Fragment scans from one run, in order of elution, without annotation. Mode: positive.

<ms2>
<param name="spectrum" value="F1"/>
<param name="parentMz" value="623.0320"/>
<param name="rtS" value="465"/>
<Mz>540.0069 623.0348 477.9890 558.0186 475.9941 393.9708 455.9874 415.9726 413.9757 541.0069</Mz>
<h>999 971 434 330 224 203 192 169 132 103</h>
</ms2>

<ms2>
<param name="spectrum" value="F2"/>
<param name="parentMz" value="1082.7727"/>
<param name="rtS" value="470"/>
<Mz>467.3218 524.3438 368.2538 637.4284 468.3251 525.3467 340.2592 446.3464 369.2571 270.2181</Mz>
<h>999 934 849 377 287 275 236 196 167 149</h>
</ms2>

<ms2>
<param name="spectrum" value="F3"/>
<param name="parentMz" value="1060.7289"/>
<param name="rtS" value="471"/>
<Mz>1060.7324 467.3235 368.2543 524.3452 1058.7186 428.3370 637.4268 255.1726 340.2600 369.2518</Mz>
<h>999 539 504 457 292 178 153 150 116 102</h>
</ms2>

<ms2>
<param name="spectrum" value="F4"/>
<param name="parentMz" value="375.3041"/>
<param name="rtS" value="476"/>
<Mz>375.3034 250.1714 249.1643 251.1788 235.1489 209.1338 223.1483 195.1186 157.1039 211.1488</Mz>
<h>999 841 778 520 508 407 320 284 232 185</h>
</ms2>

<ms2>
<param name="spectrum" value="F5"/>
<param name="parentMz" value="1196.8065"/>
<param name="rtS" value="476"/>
<Mz>510.3267 453.3060 623.4124 574.3949 368.2551 511.3310 454.3087 744.4998 575.3981 624.4133</Mz>
<h>999 739 502 489 357 266 231 207 176 165</h>
</ms2>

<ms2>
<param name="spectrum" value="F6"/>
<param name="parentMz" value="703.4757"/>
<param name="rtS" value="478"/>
<Mz>184.0746 615.3849 527.2987 335.2182 597.3746 463.2654 391.2447 247.1309 209.1159 486.2942</Mz>
<h>999 609 493 363 360 346 270 268 247 234</h>
</ms2>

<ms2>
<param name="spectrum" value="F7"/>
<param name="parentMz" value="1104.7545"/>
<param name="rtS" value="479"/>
<Mz>1104.7562 682.6369 683.6393 758.5149 684.6426 603.5346 759.5139 184.0719 282.2746 664.6225</Mz>
<h>999 284 139 52 42 42 27 25 22 22</h>
</ms2>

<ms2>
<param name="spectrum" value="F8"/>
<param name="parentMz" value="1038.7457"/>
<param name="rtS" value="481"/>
<Mz>467.3220 368.2537 524.3436 340.2586 525.3466 468.3250 637.4279 369.2564 255.1703 270.2180</Mz>
<h>999 996 915 314 281 265 256 208 186 182</h>
</ms2>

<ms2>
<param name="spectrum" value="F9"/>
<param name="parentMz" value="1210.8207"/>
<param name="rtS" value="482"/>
<Mz>524.3436 467.3223 574.3947 368.2531 637.4296 744.5012 525.3474 468.3247 575.3981 638.4327</Mz>
<h>999 899 684 564 404 284 239 230 221 163</h>
</ms2>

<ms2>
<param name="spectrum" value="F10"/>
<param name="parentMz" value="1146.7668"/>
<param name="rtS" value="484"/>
<Mz>1146.7671 758.5154 759.5234 524.3444 368.2493 944.6491 637.4187 467.3233 1144.7428 525.3508</Mz>
<h>999 48 24 16 14 13 13 12 11 10</h>
</ms2>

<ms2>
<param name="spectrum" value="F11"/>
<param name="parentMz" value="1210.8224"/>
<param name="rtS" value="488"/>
<Mz>467.3217 524.3443 368.2544 574.3964 637.4323 744.5009 525.3457 340.2602 687.4822 575.3987</Mz>
<h>999 957 843 674 444 352 332 259 259 244</h>
</ms2>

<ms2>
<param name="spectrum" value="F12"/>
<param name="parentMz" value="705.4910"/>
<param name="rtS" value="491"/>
<Mz>184.0751 617.4037 223.1317 351.1770 211.0596 463.2672 139.0399 618.4109 267.1226 362.1687</Mz>
<h>999 853 848 585 516 418 403 323 310 305</h>
</ms2>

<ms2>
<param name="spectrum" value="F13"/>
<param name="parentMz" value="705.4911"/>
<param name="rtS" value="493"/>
<Mz>487.2659 463.2654 575.3550 617.4026 263.1263 557.3448 488.2683 207.1001 464.2694 423.2336</Mz>
<h>999 926 526 429 297 282 253 244 239 195</h>
</ms2>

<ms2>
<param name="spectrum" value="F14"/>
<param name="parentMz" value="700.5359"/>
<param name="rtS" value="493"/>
<Mz>184.0768 613.3696 337.2727 333.2031 335.2576 389.2254 615.4982 109.1056 614.3776 229.1455</Mz>
<h>999 766 656 620 428 355 337 315 311 298</h>
</ms2>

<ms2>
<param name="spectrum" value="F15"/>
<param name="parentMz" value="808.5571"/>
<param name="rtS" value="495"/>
<Mz>184.0746 201.0384 808.5569 203.0547 346.2715 416.3117 638.3860 146.9859 312.1165 313.1228</Mz>
<h>999 714 629 537 498 311 298 257 225 202</h>
</ms2>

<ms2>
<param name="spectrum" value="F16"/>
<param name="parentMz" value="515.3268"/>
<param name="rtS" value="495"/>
<Mz>347.1395 403.2018 291.0786 404.2082 348.1451 459.2643 197.0371 147.1198 460.2659 215.0447</Mz>
<h>999 975 487 266 241 233 151 85 74 52</h>
</ms2>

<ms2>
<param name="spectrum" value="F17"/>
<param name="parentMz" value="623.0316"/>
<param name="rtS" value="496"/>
<Mz>623.0345 540.0068 477.9903 558.0179 455.9881 393.9707 475.9940 415.9727 413.9771 541.0096</Mz>
<h>999 949 374 316 192 185 184 135 117 98</h>
</ms2>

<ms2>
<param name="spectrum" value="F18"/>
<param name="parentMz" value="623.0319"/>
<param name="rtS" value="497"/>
<Mz>540.0065 623.0328 477.9883 558.0169 475.9927 393.9698 455.9865 413.9765 415.9729 541.0092</Mz>
<h>999 923 426 310 248 231 218 180 129 99</h>
</ms2>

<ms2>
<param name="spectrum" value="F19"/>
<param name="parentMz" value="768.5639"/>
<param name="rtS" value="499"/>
<Mz>280.2641 418.3289 184.0751 290.2460 263.2373 419.3349 436.3446 138.0959 598.3976 281.2678</Mz>
<h>999 931 649 495 473 346 332 324 266 245</h>
</ms2>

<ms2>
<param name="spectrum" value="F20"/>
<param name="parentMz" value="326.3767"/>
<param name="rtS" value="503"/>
<Mz>326.3760 284.2927 152.1499 140.1064 324.3284 285.2991 128.0677 107.0928 145.1039 110.1063</Mz>
<h>999 106 62 56 38 31 29 29 27 26</h>
</ms2>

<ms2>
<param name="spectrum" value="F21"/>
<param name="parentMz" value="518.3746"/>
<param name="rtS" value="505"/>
<Mz>361.1921 417.2543 305.1298 362.1958 473.3170 418.2576 249.0679 306.1320 474.3206 363.1978</Mz>
<h>999 411 259 215 129 101 58 48 43 30</h>
</ms2>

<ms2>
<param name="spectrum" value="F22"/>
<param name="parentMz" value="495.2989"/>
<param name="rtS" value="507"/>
<Mz>495.2979 300.3253 123.1211 184.0786 492.3279 492.5420 478.5291 338.3851 259.1183 244.2948</Mz>
<h>999 16 12 11 10 9 9 7 7 7</h>
</ms2>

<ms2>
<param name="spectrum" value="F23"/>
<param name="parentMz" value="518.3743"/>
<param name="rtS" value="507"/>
<Mz>361.1914 417.2557 305.1297 362.1948 473.3189 418.2588 249.0649 306.1329</Mz>
<h>999 340 334 147 107 78 72 63</h>
</ms2>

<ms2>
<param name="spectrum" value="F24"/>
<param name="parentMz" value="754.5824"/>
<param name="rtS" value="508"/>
<Mz>274.2527 275.2383 257.2267 184.0745 245.2273 292.2631 300.2893 145.1038 556.5111 276.2390</Mz>
<h>999 711 704 473 394 308 218 213 212 204</h>
</ms2>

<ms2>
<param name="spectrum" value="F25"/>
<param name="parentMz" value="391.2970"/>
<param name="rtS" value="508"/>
<Mz>268.1827 149.0268 253.1595 391.2988 269.1862 123.1211 267.1750 224.1534 168.0329 197.1340</Mz>
<h>999 528 381 174 139 122 85 81 73 62</h>
</ms2>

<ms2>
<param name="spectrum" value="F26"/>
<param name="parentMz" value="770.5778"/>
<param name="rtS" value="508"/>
<Mz>184.0752 290.2471 138.0943 280.2625 420.3437 570.4891 308.2563 273.2213 300.2913 291.2471</Mz>
<h>999 332 286 196 161 152 134 114 112 88</h>
</ms2>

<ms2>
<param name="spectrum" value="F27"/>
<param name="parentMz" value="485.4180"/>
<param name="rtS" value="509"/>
<Mz>191.1809 209.1918 135.1203 241.2170 149.1347 121.1052 95.0902 109.1049 107.0890 192.1858</Mz>
<h>999 422 383 290 171 159 116 105 103 101</h>
</ms2>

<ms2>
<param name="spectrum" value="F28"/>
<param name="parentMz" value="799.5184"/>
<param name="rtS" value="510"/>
<Mz>799.5182 184.0753 315.1049 559.3059 340.3878 653.4636 267.1917 560.3182 124.0912 333.1171</Mz>
<h>999 626 219 80 45 34 33 30 28 26</h>
</ms2>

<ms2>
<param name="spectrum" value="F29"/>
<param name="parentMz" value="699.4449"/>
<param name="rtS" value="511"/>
<Mz>333.2032 389.2291 461.2491 699.4460 613.3680 334.2061 390.2354 209.1146 184.0767 531.3331</Mz>
<h>999 508 307 288 209 184 104 104 91 85</h>
</ms2>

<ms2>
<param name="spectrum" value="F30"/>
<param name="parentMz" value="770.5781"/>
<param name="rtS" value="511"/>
<Mz>184.0745 138.0946 290.2490 420.3461 438.3541 273.2203 300.2878 156.1039 308.2580 572.5066</Mz>
<h>999 380 310 209 142 137 125 121 112 78</h>
</ms2>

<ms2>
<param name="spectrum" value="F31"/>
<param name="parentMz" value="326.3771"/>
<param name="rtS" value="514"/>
<Mz>326.3767 324.3279 284.2941 282.3169 116.1152 111.1253 130.1261 266.2816 174.0674 117.1146</Mz>
<h>999 143 115 87 63 61 59 54 45 44</h>
</ms2>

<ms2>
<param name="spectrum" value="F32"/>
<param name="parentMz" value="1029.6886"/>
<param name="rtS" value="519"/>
<Mz>1029.6868 941.5958 942.5992 629.3673 781.4867 335.2177 445.2528 739.4732 669.3993 795.5057</Mz>
<h>999 732 396 389 371 318 313 304 270 257</h>
</ms2>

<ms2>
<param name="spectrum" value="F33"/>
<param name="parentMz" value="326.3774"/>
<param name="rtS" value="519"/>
<Mz>326.3750 284.2959 200.2005 102.1003 133.0667 266.2329 324.3061 324.3423 184.0943 186.1350</Mz>
<h>999 84 48 43 43 42 42 41 40 40</h>
</ms2>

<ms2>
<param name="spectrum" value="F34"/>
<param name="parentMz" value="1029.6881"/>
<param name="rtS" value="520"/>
<Mz>1029.6871 941.6027 755.4700 942.6072 629.3675 741.4580 901.5753 813.4855 335.2196 589.3309</Mz>
<h>999 816 631 563 522 490 397 373 358 325</h>
</ms2>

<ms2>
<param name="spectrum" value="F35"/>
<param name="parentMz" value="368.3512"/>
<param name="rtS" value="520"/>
<Mz>368.3484 366.4062 184.0755 298.3082 308.3283 282.3142 312.3258 208.2028 280.3026 339.3548</Mz>
<h>999 640 596 381 370 341 279 264 231 196</h>
</ms2>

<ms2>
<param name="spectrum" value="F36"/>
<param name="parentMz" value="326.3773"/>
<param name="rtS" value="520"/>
<Mz>326.3764 282.2849 285.2875 324.3182 219.0598 143.0874</Mz>
<h>999 48 42 41 40 36</h>
</ms2>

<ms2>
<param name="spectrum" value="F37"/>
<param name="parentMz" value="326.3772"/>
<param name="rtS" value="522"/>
<Mz>326.3758 324.3264 152.1500 226.2098 284.2977 280.2633 245.1133 111.1219 205.1188 242.1011</Mz>
<h>999 235 62 61 53 53 52 51 50 50</h>
</ms2>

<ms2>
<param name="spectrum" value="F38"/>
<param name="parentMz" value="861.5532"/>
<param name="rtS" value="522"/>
<Mz>415.1733 471.2363 527.2974 528.3013 416.1763 472.2403 563.2255 581.2377 619.2889 731.4175</Mz>
<h>999 821 802 261 247 222 184 138 105 96</h>
</ms2>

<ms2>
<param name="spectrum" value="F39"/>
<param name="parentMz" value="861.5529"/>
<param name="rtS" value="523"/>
<Mz>415.1735 471.2370 527.3002 472.2398 563.2279 416.1771 528.3004 271.1295 581.2388 675.3548</Mz>
<h>999 818 669 221 212 212 203 130 121 116</h>
</ms2>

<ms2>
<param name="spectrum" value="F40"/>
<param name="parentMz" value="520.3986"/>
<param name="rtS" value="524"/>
<Mz>250.1440 191.1077 278.1365 520.3968 296.1469 251.1501 232.1352 149.0977 209.1210 192.1107</Mz>
<h>999 252 175 170 168 155 121 120 90 76</h>
</ms2>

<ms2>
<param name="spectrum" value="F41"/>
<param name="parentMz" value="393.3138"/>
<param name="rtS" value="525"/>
<Mz>393.3137 171.1172 228.2720 157.0991 241.1546 214.1347 185.1394 213.1274 155.0906 268.1822</Mz>
<h>999 547 431 367 359 355 335 329 323 314</h>
</ms2>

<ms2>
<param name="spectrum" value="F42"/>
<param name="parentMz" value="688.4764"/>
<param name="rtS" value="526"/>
<Mz>688.4791 628.4566 308.1509 516.3333 686.4668 576.3499 251.0938 309.1563 629.4575 262.1466</Mz>
<h>999 240 196 123 103 97 81 80 77 68</h>
</ms2>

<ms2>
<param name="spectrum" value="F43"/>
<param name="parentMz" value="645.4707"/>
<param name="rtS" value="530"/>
<Mz>557.3820 335.2199 405.2672 558.3845 391.2426 516.3808 645.4737 303.1547 223.1344 209.1165</Mz>
<h>999 495 489 457 364 288 239 233 219 205</h>
</ms2>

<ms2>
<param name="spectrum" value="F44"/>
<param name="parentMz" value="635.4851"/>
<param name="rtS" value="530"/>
<Mz>547.3976 213.0733 395.2748 635.4852 548.4051 617.4744 507.3608 409.2892 506.3922 437.3277</Mz>
<h>999 579 535 355 336 268 174 171 114 103</h>
</ms2>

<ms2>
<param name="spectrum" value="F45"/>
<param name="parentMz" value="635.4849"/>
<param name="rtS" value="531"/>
<Mz>547.3926 395.2702 213.0742 507.3671 548.3975 617.4732 508.3672 635.4807 396.2785 633.4424</Mz>
<h>999 805 779 697 426 329 295 286 251 220</h>
</ms2>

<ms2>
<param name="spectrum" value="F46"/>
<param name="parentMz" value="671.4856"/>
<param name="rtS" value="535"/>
<Mz>543.3635 544.3646 207.0999 263.1246 545.3670 671.4821 337.2728 431.2747 583.3989 416.2505</Mz>
<h>999 280 118 83 59 51 45 37 35 34</h>
</ms2>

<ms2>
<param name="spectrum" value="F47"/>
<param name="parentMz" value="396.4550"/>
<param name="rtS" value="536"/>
<Mz>396.4548 269.1860 338.3770 268.1826 394.3133 284.3277 380.3859 270.1926 144.1756 380.4232</Mz>
<h>999 114 92 63 38 36 30 24 22 19</h>
</ms2>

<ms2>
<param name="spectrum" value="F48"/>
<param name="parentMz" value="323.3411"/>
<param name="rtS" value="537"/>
<Mz>323.3398 282.3116 95.0890 211.0549 119.0895 98.1041 193.0845 283.2880 174.0583 305.1978</Mz>
<h>999 92 82 82 76 69 69 63 58 58</h>
</ms2>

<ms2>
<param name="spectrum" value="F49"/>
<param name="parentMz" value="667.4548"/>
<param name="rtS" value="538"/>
<Mz>333.2028 667.4539 389.2293 334.2075 581.3818 335.2548 429.2591 541.3492 543.3633 416.2520</Mz>
<h>999 769 312 191 180 152 148 120 98 87</h>
</ms2>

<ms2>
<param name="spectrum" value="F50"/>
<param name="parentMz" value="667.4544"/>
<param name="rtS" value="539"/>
<Mz>333.2032 667.4539 389.2296 334.2067 581.3813 429.2604 541.3503 543.3635 390.2335 335.2573</Mz>
<h>999 708 280 167 149 143 126 111 105 97</h>
</ms2>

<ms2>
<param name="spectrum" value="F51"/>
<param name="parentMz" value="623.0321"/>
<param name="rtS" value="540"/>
<Mz>623.0329 540.0066 477.9886 558.0151 475.9948 393.9693 455.9863 415.9727 413.9759 541.0066</Mz>
<h>999 967 363 324 203 176 159 122 107 105</h>
</ms2>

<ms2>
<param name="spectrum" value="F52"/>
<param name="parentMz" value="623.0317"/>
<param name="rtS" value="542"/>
<Mz>540.0062 623.0321 477.9885 558.0178 475.9934 393.9702 455.9875 415.9721 331.9524 620.7065</Mz>
<h>999 945 371 297 223 207 183 145 135 112</h>
</ms2>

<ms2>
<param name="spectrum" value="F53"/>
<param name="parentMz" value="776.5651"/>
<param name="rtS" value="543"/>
<Mz>776.5660 184.0758 355.0653 359.0246 346.2688 496.3235 524.3121 433.3016 758.5864 347.2757</Mz>
<h>999 43 12 11 10 7 7 7 6 5</h>
</ms2>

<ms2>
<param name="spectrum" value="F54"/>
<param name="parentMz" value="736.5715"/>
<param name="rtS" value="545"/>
<Mz>276.2711 734.5117 280.2613 647.4232 184.0726 538.4926 556.5043 270.1441 591.3566 368.3483</Mz>
<h>999 538 391 361 304 217 190 184 171 168</h>
</ms2>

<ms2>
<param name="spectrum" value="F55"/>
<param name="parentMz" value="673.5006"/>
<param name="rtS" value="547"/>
<Mz>543.3663 544.3705 673.5032 207.0978 337.2733 418.2680 545.3726 177.0933 431.2786 263.1299</Mz>
<h>999 250 160 129 100 88 74 74 71 70</h>
</ms2>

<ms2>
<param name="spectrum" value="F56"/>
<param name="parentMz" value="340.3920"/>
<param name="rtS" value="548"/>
<Mz>340.3915 338.3407</Mz>
<h>999 135</h>
</ms2>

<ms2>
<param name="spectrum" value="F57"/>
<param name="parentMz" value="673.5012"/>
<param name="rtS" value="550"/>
<Mz>585.4119 433.2906 544.4093 543.3656 673.5018 586.4156 335.2191 211.0595 420.2844 545.4129</Mz>
<h>999 450 405 322 307 304 195 188 186 160</h>
</ms2>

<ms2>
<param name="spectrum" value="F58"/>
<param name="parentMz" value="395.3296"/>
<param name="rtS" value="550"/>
<Mz>395.3278 268.1825 183.1193 241.1572 214.1365 157.1042 284.3266 209.1352 228.1543 269.1887</Mz>
<h>999 375 217 212 169 148 142 135 134 130</h>
</ms2>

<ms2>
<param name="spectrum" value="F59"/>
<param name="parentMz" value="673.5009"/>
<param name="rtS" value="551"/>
<Mz>585.4135 433.2928 544.4087 586.4155 673.4984 543.3690 339.2889 223.1311 489.3556 655.4868</Mz>
<h>999 597 507 329 297 248 225 219 210 201</h>
</ms2>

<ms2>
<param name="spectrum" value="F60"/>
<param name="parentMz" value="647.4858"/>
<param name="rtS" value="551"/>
<Mz>519.3641 520.3674 263.1265 207.1012 286.1443 521.3678 313.2719 304.1548 335.1464 322.1652</Mz>
<h>999 338 156 110 75 55 49 45 44 39</h>
</ms2>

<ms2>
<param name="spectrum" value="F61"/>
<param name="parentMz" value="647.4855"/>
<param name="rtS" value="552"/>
<Mz>519.3639 520.3688 263.1257 207.1001 286.1423 313.2747 322.1613 521.3700 304.1552 335.1439</Mz>
<h>999 296 154 119 69 60 50 41 40 32</h>
</ms2>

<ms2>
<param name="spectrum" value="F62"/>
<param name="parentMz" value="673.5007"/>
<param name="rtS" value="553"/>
<Mz>545.3805 546.3864 207.0997 263.1284 339.2861 547.3922 211.0570 673.5032 585.4103</Mz>
<h>999 335 135 89 85 70 52 49 38</h>
</ms2>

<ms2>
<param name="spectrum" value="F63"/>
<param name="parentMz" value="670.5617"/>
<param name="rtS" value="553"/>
<Mz>545.3792 339.2873 546.3820 207.1013 263.1261 543.3643 335.2549 243.2108 585.4105 340.2910</Mz>
<h>999 193 192 121 91 69 58 53 53 42</h>
</ms2>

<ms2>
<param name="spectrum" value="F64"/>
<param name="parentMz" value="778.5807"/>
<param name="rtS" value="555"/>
<Mz>778.5805 184.0755 185.0777 433.3123 776.5432 348.2917 497.3319 496.3284 598.5157</Mz>
<h>999 130 10 9 9 9 6 5 5</h>
</ms2>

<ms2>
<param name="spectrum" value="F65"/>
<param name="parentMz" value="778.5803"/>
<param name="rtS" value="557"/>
<Mz>778.5787 184.0750 185.0789 433.3073 348.2919 775.5374 776.5626 131.0914 164.0185 213.0659</Mz>
<h>999 261 23 21 15 13 12 11 10 10</h>
</ms2>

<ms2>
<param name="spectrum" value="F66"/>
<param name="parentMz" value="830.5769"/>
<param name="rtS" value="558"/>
<Mz>830.5760 770.5499 334.1617 352.1761 771.5564 828.5687 306.1683 658.4307 316.1482 270.1479</Mz>
<h>999 203 125 115 102 87 72 66 51 45</h>
</ms2>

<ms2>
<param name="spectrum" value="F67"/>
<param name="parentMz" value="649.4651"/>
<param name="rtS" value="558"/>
<Mz>649.4633 213.0760 647.4489 537.3401 589.4420 477.3167 535.3241 425.2098 214.0802 195.0656</Mz>
<h>999 318 270 189 111 79 74 58 57 47</h>
</ms2>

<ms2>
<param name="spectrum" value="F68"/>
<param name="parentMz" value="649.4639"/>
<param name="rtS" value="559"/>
<Mz>649.4642 213.0772 647.4500 589.4447 537.3362 477.3185 535.3228 195.0654 590.4471 305.1722</Mz>
<h>999 586 306 229 185 151 140 83 73 67</h>
</ms2>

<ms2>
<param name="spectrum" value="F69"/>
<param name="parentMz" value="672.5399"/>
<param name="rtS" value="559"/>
<Mz>213.0768 193.0515 545.3763 231.0846 211.0636 195.0640 149.0663 377.3169 391.2455 547.3860</Mz>
<h>999 140 140 125 118 107 88 82 72 65</h>
</ms2>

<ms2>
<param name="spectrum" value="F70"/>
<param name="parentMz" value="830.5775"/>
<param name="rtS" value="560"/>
<Mz>830.5729 334.1631 770.5557 352.1742 828.5634 335.1666 658.4269 306.1649 718.4576 710.5322</Mz>
<h>999 249 167 127 112 80 72 70 58 56</h>
</ms2>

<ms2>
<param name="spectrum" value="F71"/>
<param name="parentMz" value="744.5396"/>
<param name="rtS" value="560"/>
<Mz>744.5388 308.1466 684.5143 572.3914 685.5207 742.5220 632.4124 605.5522 305.1735 290.1397</Mz>
<h>999 243 212 145 97 96 94 60 53 52</h>
</ms2>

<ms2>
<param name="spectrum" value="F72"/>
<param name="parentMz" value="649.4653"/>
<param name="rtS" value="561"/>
<Mz>647.4531 649.4708 213.0788 211.0605 535.3222 475.2997 589.4426 477.3136 590.4417 587.4269</Mz>
<h>999 832 534 272 249 180 172 156 128 110</h>
</ms2>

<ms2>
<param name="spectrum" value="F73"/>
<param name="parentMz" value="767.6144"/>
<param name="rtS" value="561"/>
<Mz>308.1494 474.3743 236.1514 309.1522 184.0777 750.5904 326.1647 262.1468 475.3827 734.5895</Mz>
<h>999 398 320 221 221 219 199 149 145 136</h>
</ms2>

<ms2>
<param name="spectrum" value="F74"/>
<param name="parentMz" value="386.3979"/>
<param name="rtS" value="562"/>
<Mz>300.3251 284.3318 282.3150 301.3299 368.3874 285.3339 283.3192 338.3777 386.3954 369.3933</Mz>
<h>999 861 841 194 170 164 146 56 40 37</h>
</ms2>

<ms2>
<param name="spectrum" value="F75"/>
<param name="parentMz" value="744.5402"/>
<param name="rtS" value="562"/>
<Mz>744.5374 308.1489 684.5134 742.5250 572.3890 605.5502 184.0754 251.0933 632.4203 264.2675</Mz>
<h>999 188 136 120 87 85 77 76 72 56</h>
</ms2>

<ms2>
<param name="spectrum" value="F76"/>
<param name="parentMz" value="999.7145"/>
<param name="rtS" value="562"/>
<Mz>911.6244 669.4006 912.6270 999.7153 629.3695 757.4877 335.2140 781.4915 630.3683 869.5725</Mz>
<h>999 934 798 763 683 628 561 508 440 431</h>
</ms2>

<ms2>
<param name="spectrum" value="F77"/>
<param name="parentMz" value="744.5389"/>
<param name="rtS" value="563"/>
<Mz>744.5375 251.0914 684.5174 308.1481 742.5236 632.4099 605.5512 572.3918 685.5226 262.1428</Mz>
<h>999 328 177 142 128 122 75 63 62 60</h>
</ms2>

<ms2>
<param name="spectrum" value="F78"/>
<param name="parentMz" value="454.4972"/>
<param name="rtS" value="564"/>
<Mz>300.3250 452.5165 301.3274 282.3138</Mz>
<h>999 474 184 84</h>
</ms2>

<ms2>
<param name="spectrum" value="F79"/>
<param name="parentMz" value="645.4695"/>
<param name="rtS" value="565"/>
<Mz>333.2007 645.4692 389.2303 313.2709 407.2724 211.0604 519.3640 559.3951 337.2733 198.0502</Mz>
<h>999 823 748 529 526 365 365 290 265 244</h>
</ms2>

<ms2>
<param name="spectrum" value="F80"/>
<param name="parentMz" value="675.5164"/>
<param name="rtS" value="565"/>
<Mz>223.1315 420.2855 433.2917 211.0587 675.5116 267.1225 198.0513 533.3781 339.2888 322.1714</Mz>
<h>999 849 708 692 559 466 335 322 299 298</h>
</ms2>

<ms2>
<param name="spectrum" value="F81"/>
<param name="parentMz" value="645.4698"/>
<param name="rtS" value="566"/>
<Mz>519.3643 333.2025 645.4692 313.2737 389.2284 337.2718 334.2057 407.2758 390.2331 559.3929</Mz>
<h>999 703 672 341 277 177 148 148 103 90</h>
</ms2>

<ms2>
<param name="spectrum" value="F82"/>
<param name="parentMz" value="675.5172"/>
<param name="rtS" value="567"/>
<Mz>545.3796 546.3815 211.0583 223.1301 433.2944 657.5019 675.5152 207.1010 420.2810 339.2846</Mz>
<h>999 332 285 277 212 199 181 175 148 137</h>
</ms2>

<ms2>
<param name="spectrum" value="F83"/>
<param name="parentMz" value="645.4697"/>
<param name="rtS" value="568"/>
<Mz>333.2030 645.4702 519.3623 389.2287 313.2723 334.2061 559.3905 407.2764 337.2726 390.2314</Mz>
<h>999 681 538 508 364 192 189 133 99 91</h>
</ms2>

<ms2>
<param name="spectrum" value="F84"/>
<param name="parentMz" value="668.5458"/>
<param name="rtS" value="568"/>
<Mz>333.2021 339.2882 389.2300 585.4141 337.2686 125.1014 467.3716 433.2894 245.2294 353.2730</Mz>
<h>999 585 257 164 143 138 133 115 112 97</h>
</ms2>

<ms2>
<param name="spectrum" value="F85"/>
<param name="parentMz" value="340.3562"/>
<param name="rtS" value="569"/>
<Mz>340.3562 322.3457 323.3519 98.1037 97.1078 95.0924 111.1209 308.3328 168.1777</Mz>
<h>999 146 24 13 12 11 6 5 5</h>
</ms2>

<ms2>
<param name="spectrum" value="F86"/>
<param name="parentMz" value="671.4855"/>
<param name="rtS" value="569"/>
<Mz>333.2039 545.3807 671.4847 389.2299 339.2882 334.2057 433.2897 585.4136 340.2936 390.2320</Mz>
<h>999 777 770 309 280 204 188 160 107 102</h>
</ms2>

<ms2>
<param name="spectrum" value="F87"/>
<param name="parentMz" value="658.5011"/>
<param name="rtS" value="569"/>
<Mz>658.5005 546.3755 434.2495 547.3762 656.4850 544.3566 416.2361 435.2633 339.3315 656.4388</Mz>
<h>999 290 88 84 61 32 22 20 20 18</h>
</ms2>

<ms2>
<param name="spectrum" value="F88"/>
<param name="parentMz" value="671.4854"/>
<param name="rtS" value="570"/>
<Mz>333.2017 671.4852 545.3791 389.2266 585.4130 334.2093 339.2881 433.2916 209.1161 109.1075</Mz>
<h>999 673 355 295 233 226 197 174 128 78</h>
</ms2>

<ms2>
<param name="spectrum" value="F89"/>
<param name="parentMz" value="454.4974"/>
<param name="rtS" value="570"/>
<Mz>300.3252 452.5179 301.3285 282.3148</Mz>
<h>999 444 221 82</h>
</ms2>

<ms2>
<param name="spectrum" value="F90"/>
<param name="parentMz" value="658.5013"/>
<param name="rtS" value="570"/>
<Mz>658.5007 656.4813 546.3716 544.3608 547.3775 434.2484 225.0799 269.1030 433.2992 435.2408</Mz>
<h>999 366 287 235 116 91 73 69 68 66</h>
</ms2>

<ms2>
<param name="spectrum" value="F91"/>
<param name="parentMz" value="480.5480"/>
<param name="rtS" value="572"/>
<Mz>480.5483 328.3571 356.3912 329.3581 256.3010 357.3880 310.3511 284.3246 478.5292 338.3824</Mz>
<h>999 366 67 61 31 24 24 22 20 20</h>
</ms2>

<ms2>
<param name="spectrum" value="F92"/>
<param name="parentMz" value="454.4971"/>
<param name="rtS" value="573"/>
<Mz>300.3253 452.5178 301.3291 282.3167</Mz>
<h>999 409 188 65</h>
</ms2>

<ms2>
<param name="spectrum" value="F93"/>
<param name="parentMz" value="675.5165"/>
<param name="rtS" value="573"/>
<Mz>177.0904 587.4252 337.2327 193.1209 265.1773 178.0926 588.4310 435.3076 545.3813 497.3810</Mz>
<h>999 344 318 289 200 140 120 101 97 94</h>
</ms2>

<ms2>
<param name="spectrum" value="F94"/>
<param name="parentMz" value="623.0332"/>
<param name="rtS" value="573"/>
<Mz>623.0295 540.0046 477.9884 558.0123 475.9937 620.7067 393.9703 541.0082 413.9765 455.9893</Mz>
<h>999 994 366 327 279 226 214 154 153 151</h>
</ms2>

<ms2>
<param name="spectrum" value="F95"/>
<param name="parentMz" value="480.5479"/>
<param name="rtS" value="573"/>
<Mz>480.5482 328.3572 356.3887 329.3584 310.3435 256.2961 284.3344 228.2728 329.3275 338.3703</Mz>
<h>999 318 69 65 46 35 27 21 14 13</h>
</ms2>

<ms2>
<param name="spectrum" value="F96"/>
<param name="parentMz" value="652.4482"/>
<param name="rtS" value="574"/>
<Mz>495.2668 551.3261 439.2035 496.2691 607.3899 552.3336 440.2043 383.1398 608.3945 650.6832</Mz>
<h>999 517 372 317 211 200 159 122 90 49</h>
</ms2>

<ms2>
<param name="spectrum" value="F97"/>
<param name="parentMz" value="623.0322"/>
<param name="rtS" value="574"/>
<Mz>540.0082 623.0330 477.9864 558.0154 620.7066 393.9707 415.9719 455.9835 475.9920 541.0071</Mz>
<h>999 951 430 331 243 231 202 196 193 150</h>
</ms2>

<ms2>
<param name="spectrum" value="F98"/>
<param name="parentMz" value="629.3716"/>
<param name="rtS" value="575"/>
<Mz>629.3769 313.2814 339.3236 321.2353 109.1087 337.2772 207.1013 575.5217 377.2693 149.0999</Mz>
<h>999 212 153 122 99 90 84 79 78 70</h>
</ms2>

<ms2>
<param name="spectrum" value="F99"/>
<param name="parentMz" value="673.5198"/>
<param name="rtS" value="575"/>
<Mz>177.0903 337.2332 193.1214 265.1765 547.3957 178.0919 629.3726 630.3825 587.4307 425.3204</Mz>
<h>999 466 419 304 123 103 101 73 66 60</h>
</ms2>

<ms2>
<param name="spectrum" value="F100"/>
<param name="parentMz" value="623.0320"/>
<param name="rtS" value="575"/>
<Mz>540.0062 623.0334 558.0172 477.9880 393.9704 475.9920 455.9875 620.7069 331.9527 415.9723</Mz>
<h>999 880 361 342 309 294 216 214 150 145</h>
</ms2>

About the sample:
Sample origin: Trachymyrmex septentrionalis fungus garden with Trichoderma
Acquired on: impact
Treatment: Trichoderma sp. JKS1884
Extract: dichloromethane-methanol 2:1
Material: fungus garden
Title: Trachymyrmex septentrionalis fungus garden colonized with Trichoderma sp JKS1879 JKS1921 and JKS1884
